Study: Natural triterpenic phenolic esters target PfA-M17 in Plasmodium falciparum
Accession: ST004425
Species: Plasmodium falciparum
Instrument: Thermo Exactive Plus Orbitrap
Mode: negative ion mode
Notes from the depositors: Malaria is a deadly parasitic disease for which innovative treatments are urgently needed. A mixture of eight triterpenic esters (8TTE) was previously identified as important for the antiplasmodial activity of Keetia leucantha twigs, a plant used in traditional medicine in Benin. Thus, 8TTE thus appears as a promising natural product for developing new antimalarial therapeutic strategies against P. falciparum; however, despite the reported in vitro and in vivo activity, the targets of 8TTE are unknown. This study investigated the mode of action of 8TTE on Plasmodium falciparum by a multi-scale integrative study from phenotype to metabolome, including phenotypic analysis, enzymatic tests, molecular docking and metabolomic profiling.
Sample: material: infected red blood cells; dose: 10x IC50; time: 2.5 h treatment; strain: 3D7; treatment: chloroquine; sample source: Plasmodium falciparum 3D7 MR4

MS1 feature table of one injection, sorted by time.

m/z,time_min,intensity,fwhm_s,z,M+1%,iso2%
148.049,3.30,1.6e6,4,-,-,-
141.017,3.32,2.8e6,3,-,-,-
87.045,3.35,4.5e6,8,-,-,-
228.048,3.35,2.1e6,13,1,8,-
130.087,3.36,1.8e6,15,-,-,-
132.030,3.37,5.1e6,2,-,-,-
87.045,3.37,4.7e6,3,-,-,-
168.027,3.37,8.9e5,12,-,-,-
289.114,3.37,6.5e5,11,1,13,-
96.969,3.37,6.0e5,9,-,-,-
373.208,3.38,5.3e6,8,1,18,1
148.049,3.38,8.4e5,5,-,-,-
146.048,3.40,6.2e5,3,-,-,-
133.033,3.41,7.7e5,2,-,-,-
141.016,3.42,3.9e6,4,1,5,-
217.002,3.42,8.6e5,9,1,6,-
88.040,3.42,7.4e5,2,-,-,-
137.040,3.43,7.7e5,3,-,-,-
141.016,3.44,4.0e6,10,-,-,-
116.928,3.44,1.6e6,5,-,-,-
115.003,3.44,7.4e5,3,-,-,-
87.045,3.45,4.0e6,3,-,-,-
133.033,3.45,1.8e6,2,-,-,-
301.064,3.46,1.4e6,8,1,11,-
115.003,3.48,2.5e6,5,-,-,-
88.040,3.49,2.7e6,4,-,-,-
133.033,3.52,5.8e6,4,1,12,-
87.045,3.52,4.4e6,8,-,-,-
214.032,3.52,1.7e6,13,1,7,-
132.041,3.53,6.3e5,2,-,-,-
87.045,3.54,3.8e6,2,1,5,-
141.016,3.54,1.9e6,3,-,-,-
88.040,3.55,4.2e6,3,-,-,-
134.034,3.55,1.1e6,3,-,-,-
174.956,3.57,7.1e5,20,-,-,-
88.040,3.58,4.7e6,3,-,-,-
114.019,3.58,1.0e6,10,-,-,-
134.034,3.60,1.2e6,2,-,-,-
114.019,3.60,1.1e6,3,-,-,-
146.045,3.63,5.7e6,5,-,-,-
87.045,3.63,4.0e6,4,-,-,-
116.928,3.65,1.2e6,3,-,-,-
174.956,3.65,6.0e5,5,-,-,-
88.040,3.66,5.0e6,3,-,-,-
214.032,3.66,1.4e6,8,-,-,-
250.092,3.66,9.7e5,12,-,-,-
134.034,3.68,1.1e6,5,-,-,-
115.003,3.69,3.4e6,5,-,-,-
146.045,3.71,3.9e6,5,-,-,-
116.928,3.71,1.2e6,12,-,-,-
230.006,3.72,5.8e5,5,-,-,-
132.071,3.73,5.8e5,4,-,-,-
87.045,3.74,4.4e6,3,1,4,6
116.928,3.74,1.1e6,2,-,-,-
171.040,3.74,9.3e5,9,-,-,-
189.051,3.74,6.8e5,12,-,-,-
137.040,3.75,5.4e6,16,-,-,-
115.003,3.75,3.9e6,5,-,-,-
292.059,3.76,6.4e5,13,-,-,-
382.172,3.78,3.7e6,7,1,17,2
134.034,3.79,1.8e6,8,1,4,-
230.006,3.80,5.9e5,6,-,-,-
303.022,3.80,5.8e5,34,1,10,-
87.045,3.83,4.5e6,5,1,4,-
114.019,3.83,1.8e6,12,-,-,-
131.988,3.83,8.5e5,4,-,-,-
115.003,3.85,5.2e6,6,1,6,-
265.067,3.86,3.9e6,13,-,-,-
114.019,3.86,1.8e6,3,1,7,-
288.052,3.86,6.9e5,33,-,-,-
115.003,3.87,5.1e6,6,1,6,-
246.072,3.87,7.4e5,5,-,-,-
114.019,3.89,1.7e6,3,-,-,-
189.051,3.89,8.2e5,6,-,-,-
230.006,3.89,6.8e5,10,-,-,-
231.954,3.89,6.4e5,31,-,-,-
87.045,3.90,4.1e6,3,-,-,-
137.040,3.91,5.6e6,2,-,-,-
174.956,3.91,7.1e5,9,-,-,-
265.067,3.92,3.1e6,6,-,-,-
189.051,3.93,1.2e6,2,-,-,-
87.045,3.94,4.2e6,6,1,5,-
115.003,3.98,3.1e6,3,-,-,-
134.034,3.98,1.1e6,3,-,-,-
322.088,4.00,8.5e5,16,-,-,-
171.040,4.02,2.4e6,14,1,7,1
189.051,4.02,2.0e6,15,-,-,-
116.928,4.02,1.2e6,2,-,-,-
87.045,4.06,4.1e6,6,-,-,-
137.040,4.06,1.4e6,2,-,-,-
214.032,4.08,1.8e6,10,1,7,-
174.956,4.08,6.7e5,28,-,-,-
141.016,4.13,3.6e6,10,-,-,-
87.045,4.14,4.5e6,7,-,-,-
146.045,4.14,2.1e6,4,-,-,-
228.062,4.23,1.0e6,18,-,-,-
246.072,4.24,3.2e6,19,1,9,1
341.145,4.26,1.8e6,8,1,16,1
96.969,4.27,6.7e5,9,-,-,-
146.045,4.28,2.0e6,11,-,-,-
87.045,4.29,4.7e6,5,-,-,-
141.016,4.29,4.4e6,2,-,-,-
219.077,4.30,9.2e5,7,1,13,-
303.094,4.30,5.8e5,21,1,12,-
141.016,4.32,4.6e6,3,1,6,-
431.177,4.34,7.4e5,8,1,18,2
96.969,4.35,7.1e5,4,-,-,-
146.045,4.38,1.7e6,34,-,-,-
96.969,4.39,7.1e5,4,-,-,-
116.928,4.41,1.6e6,3,-,-,-
360.115,4.44,1.3e6,21,1,14,2
354.150,4.48,4.0e6,21,1,19,66
87.045,4.50,5.1e6,13,-,-,-
132.030,4.50,3.9e6,6,-,-,-
116.928,4.50,1.7e6,7,-,-,-
96.969,4.51,7.4e5,5,-,-,-
87.045,4.52,5.0e6,4,-,-,-
116.928,4.54,1.5e6,2,-,-,-
223.019,4.57,6.2e5,58,-,-,-
87.045,4.63,4.9e6,5,-,-,-
132.030,4.66,2.5e6,5,-,-,-
96.969,4.66,7.9e5,9,-,-,-
233.077,4.69,1.5e6,22,1,9,2
96.969,4.69,8.0e5,2,-,-,-
260.088,4.70,5.8e5,30,1,10,-
132.030,4.72,2.0e6,19,-,-,-
87.045,4.74,4.9e6,2,-,-,-
141.016,4.74,4.6e6,3,-,-,-
165.040,4.74,6.6e5,2,-,-,-
116.928,4.75,1.4e6,5,-,-,-
192.033,4.75,7.5e5,14,1,5,5
119.034,4.75,6.4e5,23,-,-,-
96.969,4.76,8.5e5,5,-,-,-
87.045,4.78,5.2e6,2,-,-,-
87.045,4.80,5.3e6,4,-,-,-
547.119,4.81,5.6e6,12,1,17,3
165.040,4.81,8.7e5,6,-,-,-
487.099,4.82,1.8e6,11,1,10,1
96.969,4.82,8.8e5,4,-,-,-
87.045,4.85,5.2e6,3,1,5,1
96.969,4.86,9.0e5,2,-,-,-
87.045,4.87,5.3e6,3,1,5,1
141.016,4.91,5.0e6,4,-,-,-
87.045,4.91,4.9e6,4,-,-,-
96.969,4.92,9.1e5,9,-,-,-
141.016,4.93,5.5e6,3,-,-,-
96.969,4.94,8.6e5,2,-,-,-
146.045,4.94,8.3e5,3,-,-,-
141.016,4.96,5.2e6,2,-,-,-
87.045,4.97,4.9e6,3,-,-,-
155.001,4.97,7.2e5,67,-,-,-
290.098,5.03,2.4e6,16,1,10,1
217.002,5.03,2.0e6,65,-,-,-
261.058,5.03,6.7e5,5,1,10,-
249.977,5.07,6.0e5,108,-,-,-
333.058,5.09,2.3e6,21,1,10,-
272.088,5.10,2.7e6,14,1,11,1
174.956,5.10,5.8e5,4,-,-,-
116.928,5.12,1.1e6,4,-,-,-
135.029,5.12,7.1e5,2,-,-,-
195.046,5.13,1.1e6,4,-,-,-
425.079,5.14,9.7e5,6,1,13,10
277.053,5.15,2.3e6,7,1,9,2
165.040,5.15,7.4e5,6,-,-,-
413.090,5.16,1.1e6,5,1,13,3
437.069,5.16,1.1e6,6,1,13,4
197.055,5.19,1.3e6,2,-,-,-
165.040,5.19,9.0e5,3,1,6,-
475.124,5.20,3.5e6,5,1,15,4
195.054,5.20,9.8e5,3,1,11,-
105.019,5.22,8.8e5,3,1,4,-
274.103,5.26,2.0e6,5,1,12,1
384.097,5.26,1.0e6,9,1,16,5
176.056,5.28,2.3e6,5,1,7,1
116.928,5.28,1.3e6,13,-,-,-
158.045,5.28,5.9e5,5,1,7,-
258.037,5.29,3.8e6,25,1,7,-
260.088,5.32,5.8e5,5,1,11,-
141.016,5.35,4.3e6,12,-,-,-
272.053,5.35,5.8e5,16,-,-,-
116.928,5.42,1.4e6,2,-,-,-
447.056,5.42,8.2e5,25,1,11,-
141.016,5.46,4.7e6,8,-,-,-
467.033,5.50,2.5e6,26,1,11,-
116.928,5.51,1.6e6,8,-,-,-
272.053,5.51,1.3e6,15,1,8,2
267.071,5.55,5.4e6,7,1,9,-
141.016,5.57,5.4e6,8,-,-,-
116.928,5.57,1.6e6,2,-,-,-
380.191,5.57,5.8e5,21,-,-,-
378.194,5.58,1.8e6,21,-,-,-
318.173,5.59,4.4e6,21,1,20,32
354.150,5.62,1.8e6,24,1,19,63
167.996,5.65,7.1e5,7,-,-,-
141.016,5.71,5.7e6,22,1,5,-
155.001,5.72,6.6e5,24,-,-,-
201.025,5.72,6.0e5,43,1,14,-
141.016,5.73,5.8e6,4,1,5,-
217.002,5.73,2.2e6,42,-,-,-
223.019,5.73,5.8e5,27,-,-,-
438.235,5.74,9.5e5,22,1,21,3
116.928,5.83,1.2e6,3,-,-,-
247.092,5.84,2.7e6,25,1,10,2
241.011,5.85,6.9e5,7,1,7,-
231.098,5.87,4.4e6,18,1,10,-
140.976,5.87,1.1e6,4,-,-,-
176.056,5.88,7.0e5,18,1,7,-
174.946,5.90,1.2e6,28,-,-,-
178.972,5.91,3.5e6,13,1,3,-
216.927,5.92,2.7e6,11,-,-,-
174.956,5.92,6.0e5,51,-,-,-
345.069,5.93,1.1e6,16,1,11,-
314.904,5.96,2.0e6,11,-,-,-
116.928,5.96,1.7e6,5,-,-,-
412.881,5.97,2.0e6,12,-,-,-
140.976,5.97,1.6e6,3,-,-,-
116.928,5.98,1.6e6,5,-,-,-
196.894,5.98,1.1e6,12,-,-,-
194.941,5.99,1.1e6,6,-,-,-
510.857,5.99,1.1e6,14,-,-,-
245.042,6.00,2.2e6,14,1,8,-
608.834,6.00,6.2e5,17,-,-,-
141.016,6.01,1.5e6,3,-,-,-
156.990,6.02,1.2e6,2,-,-,-
119.034,6.03,8.1e5,9,-,-,-
96.971,6.07,3.1e6,2,-,-,-
96.971,6.07,1.3e6,2,-,-,-
195.050,6.08,2.0e6,31,-,-,-
194.949,6.09,1.3e6,7,-,-,-
96.995,6.09,8.3e5,2,-,-,-
96.943,6.09,8.0e5,4,-,-,-
96.976,6.09,6.0e5,3,-,-,-
140.976,6.10,1.8e6,9,-,-,-
116.928,6.10,1.6e6,2,-,-,-
158.925,6.10,7.9e5,5,-,-,-
196.894,6.12,9.0e5,86,-,-,-
178.939,6.12,6.3e5,4,-,-,-
196.950,6.13,2.6e6,13,-,-,-
96.976,6.14,7.6e5,2,-,-,-
96.979,6.15,7.1e5,6,-,-,-
156.990,6.16,2.4e6,10,-,-,-
96.962,6.16,1.4e6,3,-,-,-
292.914,6.16,6.0e5,14,-,-,-
98.973,6.17,3.0e6,9,-,-,-
96.995,6.17,1.2e6,5,-,-,-
96.975,6.17,1.1e6,2,-,-,-
158.925,6.18,1.0e6,5,-,-,-
164.071,6.21,3.5e6,2,-,-,-
96.995,6.24,1.8e6,2,-,-,-
96.976,6.24,1.6e6,5,-,-,-
96.959,6.24,9.5e5,10,-,-,-
156.990,6.25,2.9e6,2,-,-,-
116.928,6.25,1.9e6,10,-,-,-
158.925,6.25,1.3e6,5,-,-,-
194.941,6.29,2.5e6,7,-,-,-
194.949,6.30,2.7e6,8,-,-,-
176.931,6.30,9.5e5,7,-,-,-
194.939,6.30,6.5e5,6,-,-,-
87.045,6.31,5.4e6,3,-,-,-
292.915,6.31,1.1e6,7,-,-,-
176.932,6.31,1.1e6,10,-,-,-
194.927,6.31,5.8e5,3,-,-,-
165.074,6.33,2.9e6,6,1,5,-
116.928,6.33,1.7e6,3,-,-,-
174.956,6.33,6.1e5,35,-,-,-
98.973,6.33,4.3e6,10,-,-,-
292.914,6.33,1.1e6,4,-,-,-
140.976,6.34,2.7e6,3,-,-,-
176.931,6.35,9.7e5,6,-,-,-
174.946,6.35,8.0e5,38,-,-,-
156.990,6.36,3.7e6,14,-,-,-
158.925,6.36,1.6e6,6,-,-,-
194.951,6.36,9.1e5,13,-,-,-
194.926,6.36,7.0e5,4,-,-,-
116.928,6.37,1.8e6,3,-,-,-
196.950,6.41,4.4e6,16,-,-,-
98.973,6.43,4.6e6,2,-,-,-
156.990,6.43,3.5e6,2,-,-,-
292.915,6.43,1.7e6,12,-,-,-
294.926,6.44,3.3e6,22,-,-,-
116.928,6.44,2.1e6,8,-,-,-
158.925,6.46,1.9e6,6,-,-,-
98.973,6.47,5.4e6,2,-,-,-
194.949,6.47,3.9e6,5,-,-,-
140.976,6.47,3.3e6,9,-,-,-
292.929,6.47,1.7e6,18,-,-,-
156.990,6.48,3.9e6,10,-,-,-
178.939,6.48,1.4e6,35,-,-,-
156.990,6.50,4.1e6,4,-,-,-
176.932,6.50,1.6e6,11,-,-,-
196.950,6.52,5.2e6,7,-,-,-
139.980,6.52,8.2e5,25,-,-,-
116.928,6.55,1.7e6,3,-,-,-
194.952,6.55,1.2e6,4,-,-,-
195.021,6.55,8.2e5,9,-,-,-
194.871,6.55,7.9e5,9,-,-,-
156.990,6.56,3.9e6,5,-,-,-
132.946,6.56,6.1e5,39,-,-,-
116.928,6.59,1.6e6,2,-,-,-
140.976,6.60,3.6e6,4,-,-,-
140.976,6.62,3.5e6,3,-,-,-
139.980,6.64,9.3e5,14,-,-,-
195.020,6.65,6.6e5,5,-,-,-
116.928,6.66,1.6e6,2,-,-,-
292.915,6.67,1.8e6,11,-,-,-
122.965,6.70,8.9e5,40,-,-,-
176.930,6.70,5.7e5,7,-,-,-
196.950,6.71,5.7e6,6,-,-,-
140.976,6.71,3.8e6,6,-,-,-
176.931,6.71,1.2e6,4,-,-,-
119.034,6.71,1.1e6,36,-,-,-
98.973,6.72,4.7e6,3,-,-,-
96.962,6.73,1.8e6,3,-,-,-
96.975,6.73,1.5e6,4,-,-,-
96.975,6.73,1.4e6,11,-,-,-
196.950,6.74,5.8e6,2,-,-,-
98.973,6.78,5.4e6,3,-,-,-
96.967,6.81,5.2e6,3,-,-,-
96.962,6.81,3.3e6,3,-,-,-
156.990,6.82,4.0e6,3,1,4,-
293.926,6.82,1.0e6,42,-,-,-
194.941,6.84,4.6e6,6,-,-,-
116.928,6.85,1.5e6,19,-,-,-
292.915,6.86,2.3e6,5,-,-,-
195.020,6.86,1.0e6,11,-,-,-
586.852,6.88,5.2e6,60,-,-,-
176.056,6.88,9.1e5,14,-,-,-
122.965,6.88,8.8e5,4,-,-,-
98.973,6.89,5.1e6,7,-,-,-
156.990,6.89,3.9e6,4,-,-,-
140.976,6.89,3.9e6,4,-,-,-
194.871,6.89,9.7e5,6,-,-,-
158.925,6.90,1.1e6,10,-,-,-
98.973,6.91,5.2e6,2,-,-,-
178.939,6.91,1.5e6,7,-,-,-
345.069,6.91,1.2e6,24,-,-,-
304.114,6.92,6.5e5,19,-,-,-
158.925,6.93,1.1e6,6,-,-,-
176.939,6.94,2.1e6,5,1,4,-
684.828,6.95,1.7e6,58,-,-,-
96.981,6.95,8.8e5,9,-,-,-
156.990,6.96,3.8e6,6,-,-,-
96.962,6.96,2.5e6,3,-,-,-
96.982,6.96,8.3e5,9,-,-,-
294.926,6.97,4.9e6,43,-,-,-
176.056,6.97,9.0e5,3,1,9,-
122.965,6.99,9.3e5,7,-,-,-
140.976,7.00,3.9e6,6,-,-,-
206.085,7.00,1.0e6,5,-,-,-
194.930,7.00,5.8e5,4,-,-,-
304.061,7.01,5.7e5,5,-,-,-
292.930,7.02,2.3e6,26,-,-,-
481.089,7.02,7.1e5,6,1,21,-
531.124,7.03,6.0e5,6,-,-,-
96.943,7.04,1.9e6,3,-,-,-
96.996,7.04,1.8e6,3,-,-,-
96.963,7.04,1.5e6,5,-,-,-
96.979,7.04,1.1e6,9,-,-,-
122.965,7.04,1.1e6,2,-,-,-
98.973,7.06,4.2e6,6,-,-,-
156.990,7.06,3.8e6,10,-,-,-
158.925,7.06,9.2e5,6,-,-,-
220.942,7.08,1.1e6,48,-,-,-
196.950,7.11,5.1e6,11,-,-,-
292.931,7.11,1.4e6,19,-,-,-
176.932,7.11,8.7e5,9,-,-,-
292.914,7.13,1.5e6,4,-,-,-
158.925,7.13,7.4e5,5,-,-,-
116.928,7.14,1.4e6,7,-,-,-
139.980,7.15,9.4e5,27,-,-,-
96.963,7.16,1.2e6,2,-,-,-
194.926,7.16,6.0e5,3,-,-,-
96.976,7.17,7.7e5,5,-,-,-
194.950,7.18,2.9e6,13,-,-,-
429.056,7.18,1.7e6,6,-,-,-
119.034,7.18,1.2e6,24,-,-,-
122.966,7.18,9.8e5,4,-,-,-
141.016,7.18,7.4e5,9,-,-,-
98.973,7.19,2.5e6,3,-,-,-
194.941,7.20,2.5e6,2,-,-,-
519.050,7.20,1.2e6,7,-,-,-
220.942,7.20,1.0e6,5,-,-,-
178.972,7.20,1.0e6,13,-,-,-
423.028,7.20,9.6e5,7,1,15,5
552.951,7.22,2.0e6,11,-,-,-
650.928,7.23,8.5e5,11,1,10,-
259.028,7.23,6.2e5,10,-,-,-
122.965,7.24,9.4e5,4,-,-,-
216.927,7.24,9.1e5,14,-,-,-
423.091,7.25,2.6e6,6,1,14,3
325.114,7.25,1.9e6,6,1,14,-
119.034,7.26,1.2e6,3,-,-,-
194.965,7.26,6.0e5,3,-,-,-
139.980,7.27,1.1e6,9,-,-,-
98.973,7.28,2.4e6,5,-,-,-
122.966,7.28,1.0e6,6,-,-,-
220.942,7.28,1.1e6,3,-,-,-
140.976,7.29,4.3e6,10,-,-,-
158.925,7.30,5.8e5,8,-,-,-
216.927,7.31,1.1e6,4,-,-,-
